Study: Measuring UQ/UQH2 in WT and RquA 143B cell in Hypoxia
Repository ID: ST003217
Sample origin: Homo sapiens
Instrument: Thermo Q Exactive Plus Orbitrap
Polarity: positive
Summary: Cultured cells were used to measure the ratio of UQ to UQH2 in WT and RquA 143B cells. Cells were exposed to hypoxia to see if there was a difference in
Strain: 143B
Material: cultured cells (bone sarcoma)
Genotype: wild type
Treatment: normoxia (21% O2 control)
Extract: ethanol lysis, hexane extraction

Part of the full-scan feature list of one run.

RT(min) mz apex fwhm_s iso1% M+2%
3.68 799.530 6.4e4 1 - -
3.68 604.529 6.0e4 3 - -
3.68 860.506 5.6e4 1 - -
3.68 805.556 5.4e4 1 - -
3.68 824.620 1.0e5 2 - -
3.69 803.504 6.5e4 8 - -
3.69 819.607 6.1e4 8 - -
3.69 840.573 5.2e4 2 - -
3.69 888.546 4.7e4 3 - -
3.69 732.284 4.6e4 1 - -
3.69 835.680 1.2e5 3 - -
3.69 744.059 6.3e4 7 - -
3.69 761.875 4.9e4 2 - -
3.69 772.061 5.3e4 3 - -
3.69 758.063 4.3e4 1 - -
3.69 723.549 9.3e4 1 - -
3.69 818.617 8.5e4 5 - -
3.70 751.050 6.1e4 8 - -
3.70 731.043 5.1e4 10 71 -
3.70 741.536 7.6e4 1 - -
3.70 761.040 6.3e4 6 - -
3.70 760.214 5.1e4 2 - -
3.70 761.874 5.1e4 1 - -
3.71 863.638 6.4e4 2 - -
3.71 825.598 5.7e4 3 - -
3.71 761.301 5.7e4 3 - -
3.71 760.048 5.3e4 10 - -
3.71 765.616 6.9e4 1 - -
3.71 759.047 5.8e4 8 - -
3.71 870.554 4.4e4 5 - -
3.72 773.062 6.2e4 15 - -
3.72 781.559 1.2e5 3 - -
3.72 824.636 9.3e4 3 - -
3.72 803.479 6.9e4 1 - -
3.72 827.696 5.4e4 5 - -
3.72 848.644 4.5e4 1 - -
3.72 799.649 5.9e4 5 - -
3.72 752.052 5.2e4 7 - -
3.73 835.650 1.2e5 2 - -
3.73 664.459 9.5e4 3 - -
